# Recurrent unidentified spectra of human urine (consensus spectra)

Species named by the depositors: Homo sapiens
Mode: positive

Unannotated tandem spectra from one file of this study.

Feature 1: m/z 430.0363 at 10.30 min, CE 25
strong (>30%): 240.961 258.971 326.014
medium (5-30%): 117.086 257.974 276.982
weak (<5%): 344.025

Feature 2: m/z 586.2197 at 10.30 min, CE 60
strong (>30%): 116.002 142.018 160.028 245.060 257.060 281.060 299.070
medium (5-30%): 56.965 97.992 130.065 134.012 190.075 198.080 204.033 216.033 216.091 227.049 231.043 271.076 275.070 298.086 317.080

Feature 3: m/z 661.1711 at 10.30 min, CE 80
strong (>30%): 130.065 201.995
medium (5-30%): 115.979 131.974 204.010 219.021 220.006 245.037 247.017 273.033
weak (<5%): 56.965 70.065 90.948 157.990 188.016 243.021

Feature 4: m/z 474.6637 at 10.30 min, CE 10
strong (>30%): 304.129
medium (5-30%): 130.065 287.103 305.132 323.103
weak (<5%): 286.119

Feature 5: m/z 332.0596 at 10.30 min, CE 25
strong (>30%): 208.043 240.001 258.011 307.043
medium (5-30%): 140.017 166.033 182.027 184.043 209.047 221.990 225.070 253.065 271.075 295.075 308.046 325.054
weak (<5%): 130.050 308.901 313.086

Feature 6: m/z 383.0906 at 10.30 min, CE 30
strong (>30%): 152.070
medium (5-30%): 110.060 134.060 153.074 174.052 207.065 287.985 303.076
weak (<5%): 81.070

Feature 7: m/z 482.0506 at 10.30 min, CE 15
strong (>30%): 482.051
medium (5-30%): 178.228 460.249 478.848 479.048
weak (<5%): 78.921 86.096 156.204 167.795 196.902 256.131 314.886 360.774 410.447 416.421 427.991 440.220 448.203 459.846 459.881 460.499 460.751

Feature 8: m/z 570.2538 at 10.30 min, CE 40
strong (>30%): 326.111
medium (5-30%): 123.053 130.065 151.048 152.032 169.058 178.225 198.053 267.131 281.089 299.070 309.085

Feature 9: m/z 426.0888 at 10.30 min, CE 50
strong (>30%): 130.065
medium (5-30%): 228.013 269.040 281.040 299.051 320.051
weak (<5%): 181.008

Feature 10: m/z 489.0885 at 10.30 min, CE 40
strong (>30%): 254.093 268.109 337.104 368.068
medium (5-30%): 135.056 239.106
weak (<5%): 322.081

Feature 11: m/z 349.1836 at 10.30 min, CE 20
strong (>30%): 349.184

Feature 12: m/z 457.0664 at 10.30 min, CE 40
strong (>30%): 253.039 271.049
medium (5-30%): 235.028
weak (<5%): 299.091

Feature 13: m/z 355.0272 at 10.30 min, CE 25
strong (>30%): 211.027 278.984 290.984 308.995
medium (5-30%): 193.016 197.011 215.022 229.038 260.973 272.973 296.995
weak (<5%): 179.069 291.987

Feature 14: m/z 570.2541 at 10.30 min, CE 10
strong (>30%): 326.111
medium (5-30%): 267.132

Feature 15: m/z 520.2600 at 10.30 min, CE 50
strong (>30%): 89.059
medium (5-30%): 133.085 134.059 141.018 287.985
weak (<5%): 87.043 208.028

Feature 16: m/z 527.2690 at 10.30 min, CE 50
strong (>30%): 134.013 160.028 257.117 275.128 283.126
medium (5-30%): 116.002 123.053 142.017 151.048 152.031 178.039 190.075 208.085 216.091 227.070 234.101 238.105 239.106 258.101 266.100 267.132 280.133

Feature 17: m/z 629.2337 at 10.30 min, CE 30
strong (>30%): 326.111
medium (5-30%): 130.065 309.085
weak (<5%): 326.175

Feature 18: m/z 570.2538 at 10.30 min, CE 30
strong (>30%): 326.111
medium (5-30%): 99.137 123.965 178.225 189.773 217.143 267.132 309.085 407.458
weak (<5%): 147.130 165.795 275.901 299.310

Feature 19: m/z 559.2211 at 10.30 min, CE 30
strong (>30%): 255.175 283.170 301.180
medium (5-30%): 237.165
weak (<5%): 81.070

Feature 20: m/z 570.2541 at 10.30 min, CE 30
strong (>30%): 326.111
medium (5-30%): 267.132 309.085

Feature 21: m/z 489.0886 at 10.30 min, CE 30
strong (>30%): 254.093 337.104 368.068
medium (5-30%): 135.056 268.109
weak (<5%): 239.106

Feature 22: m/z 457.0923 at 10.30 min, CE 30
strong (>30%): 117.085 240.055 266.034 284.044 387.123
medium (5-30%): 130.065 135.044 222.044 248.023 257.117 281.101 369.112 400.071 405.133 413.102 457.092
weak (<5%): 116.070 314.057

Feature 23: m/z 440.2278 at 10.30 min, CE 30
strong (>30%): 58.064 264.196
medium (5-30%): 265.104 440.228
weak (<5%): 264.123 283.085 287.984

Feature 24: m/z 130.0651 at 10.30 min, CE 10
strong (>30%): 130.065
medium (5-30%): 84.045

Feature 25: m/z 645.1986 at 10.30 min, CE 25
strong (>30%): 298.086
medium (5-30%): 299.070 316.097 342.076 383.139 455.139 557.219 645.199
weak (<5%): 360.087

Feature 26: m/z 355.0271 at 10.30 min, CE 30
strong (>30%): 193.016 211.027 229.038 278.984 290.984
medium (5-30%): 197.011 215.022 233.033 247.048 260.973 272.974 296.995 308.995
weak (<5%): 185.011 212.030

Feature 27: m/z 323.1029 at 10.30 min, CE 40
strong (>30%): 130.065 299.071
medium (5-30%): 131.069 203.034 245.060 257.060 281.060 298.087
weak (<5%): 84.045 103.039 300.074

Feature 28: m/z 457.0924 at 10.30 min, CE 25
strong (>30%): 240.054 266.034 284.044 387.123 457.092
medium (5-30%): 135.044 222.044 248.023 258.065 369.112 400.070 405.133 413.102
weak (<5%): 418.081

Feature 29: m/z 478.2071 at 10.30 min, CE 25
strong (>30%): 213.091
medium (5-30%): 214.094

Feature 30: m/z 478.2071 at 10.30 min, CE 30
strong (>30%): 213.091
medium (5-30%): 214.094

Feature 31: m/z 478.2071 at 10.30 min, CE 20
strong (>30%): 213.091
medium (5-30%): 214.094

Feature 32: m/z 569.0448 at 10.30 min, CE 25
strong (>30%): 337.103 368.068 489.088
medium (5-30%): 254.093 334.050 336.096 448.025

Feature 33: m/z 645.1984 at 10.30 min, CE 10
strong (>30%): 645.198
medium (5-30%): 494.139
weak (<5%): 304.129 326.111 342.085 342.106 601.209

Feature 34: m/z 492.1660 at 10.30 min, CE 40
strong (>30%): 239.107 257.117
medium (5-30%): 97.992 116.002 134.013 142.018 160.028 172.065 190.075 198.080 216.091 240.091 258.101 275.128 299.071
weak (<5%): 316.155

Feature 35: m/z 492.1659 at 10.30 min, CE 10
strong (>30%): 492.165
weak (<5%): 387.632 448.176

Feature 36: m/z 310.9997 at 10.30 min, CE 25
strong (>30%): 287.984 305.994
medium (5-30%): 208.027 269.973
weak (<5%): 226.038

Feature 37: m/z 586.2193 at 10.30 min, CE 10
strong (>30%): 586.219
medium (5-30%): 326.112
weak (<5%): 283.127 464.148 542.230

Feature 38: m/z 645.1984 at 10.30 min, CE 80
strong (>30%): 56.965 142.018 160.028
medium (5-30%): 116.002 128.002 130.065 146.012 152.002 158.013 170.012 178.039 204.033 206.049 216.033 222.044 230.049 231.044 234.044 243.044 245.060 257.060 281.060

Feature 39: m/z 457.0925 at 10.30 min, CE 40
strong (>30%): 222.044 240.055
medium (5-30%): 135.044 258.065 266.034 284.044

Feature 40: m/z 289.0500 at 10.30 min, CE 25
strong (>30%): 222.044 240.055 266.034 284.045
medium (5-30%): 148.076 245.124 248.023 258.065

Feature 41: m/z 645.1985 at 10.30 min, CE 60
strong (>30%): 142.018 160.028 245.060 257.060 271.075 281.060 299.070
medium (5-30%): 56.965 130.065 169.029 170.012 178.039 200.023 204.033 216.033 227.049 230.049 231.044 263.070 275.070 298.086 317.081

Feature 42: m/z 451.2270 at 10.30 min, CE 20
strong (>30%): 391.194
medium (5-30%): 275.090

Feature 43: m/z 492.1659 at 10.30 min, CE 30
strong (>30%): 257.117
medium (5-30%): 239.107 275.128 307.097
weak (<5%): 448.176

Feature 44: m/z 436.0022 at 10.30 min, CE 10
strong (>30%): 436.002
medium (5-30%): 303.957 357.053 374.056 375.063
weak (<5%): 285.946 355.057 356.044 372.040 392.066

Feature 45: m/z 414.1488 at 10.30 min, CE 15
strong (>30%): 414.148
medium (5-30%): 269.074
weak (<5%): 390.980

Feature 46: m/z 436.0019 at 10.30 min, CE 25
strong (>30%): 134.059 303.957 357.052 374.055 375.062
medium (5-30%): 285.946 321.967 354.029 356.044 372.040 392.066 436.002
weak (<5%): 223.999 304.959 332.045

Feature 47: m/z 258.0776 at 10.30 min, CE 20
strong (>30%): 171.009 189.020 258.078
medium (5-30%): 160.988 163.004 208.062 213.103 241.098
weak (<5%): 199.016

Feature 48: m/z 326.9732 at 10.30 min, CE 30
strong (>30%): 221.985 224.000 239.995 285.947 303.957
medium (5-30%): 89.060 193.990 225.003 304.960

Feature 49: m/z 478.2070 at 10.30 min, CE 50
strong (>30%): 213.091
medium (5-30%): 153.069 181.064 214.094

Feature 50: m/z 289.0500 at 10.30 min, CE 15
strong (>30%): 266.034 284.045
medium (5-30%): 222.044 240.055 248.023

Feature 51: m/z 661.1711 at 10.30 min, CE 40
strong (>30%): 130.065 247.017 273.032 314.059
medium (5-30%): 157.990 269.037 287.048 312.043 315.043 330.054 332.069 358.048
weak (<5%): 70.065 155.974

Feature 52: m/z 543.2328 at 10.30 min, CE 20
strong (>30%): 283.127 455.257 543.236
medium (5-30%): 255.080 255.103 273.091 273.113 340.155 353.176 371.187 438.229 499.247
weak (<5%): 371.163

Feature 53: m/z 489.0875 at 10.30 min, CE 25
strong (>30%): 254.093 337.104 368.068 489.089
medium (5-30%): 268.109

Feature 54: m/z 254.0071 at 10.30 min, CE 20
strong (>30%): 174.051
medium (5-30%): 254.007

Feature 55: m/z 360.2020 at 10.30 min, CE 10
strong (>30%): 360.202

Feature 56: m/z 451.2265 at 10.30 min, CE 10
strong (>30%): 391.194 451.227

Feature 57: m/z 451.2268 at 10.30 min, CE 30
strong (>30%): 391.194

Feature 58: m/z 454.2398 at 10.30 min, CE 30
strong (>30%): 114.066
medium (5-30%): 257.118

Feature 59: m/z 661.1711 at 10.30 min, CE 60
strong (>30%): 130.065 247.016 273.032
medium (5-30%): 155.975 157.990 201.995 204.011 219.022 220.006 245.037 269.037 285.032 287.048 312.043
weak (<5%): 70.065 188.016 243.021 261.032

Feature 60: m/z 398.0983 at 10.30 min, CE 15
strong (>30%): 398.099
weak (<5%): 135.044 222.112 296.066 340.093 362.047

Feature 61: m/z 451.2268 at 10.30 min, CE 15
strong (>30%): 391.194
medium (5-30%): 451.226

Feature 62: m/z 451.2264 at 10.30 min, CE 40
strong (>30%): 391.194

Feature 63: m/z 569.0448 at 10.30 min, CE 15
strong (>30%): 489.088
medium (5-30%): 368.068 448.025
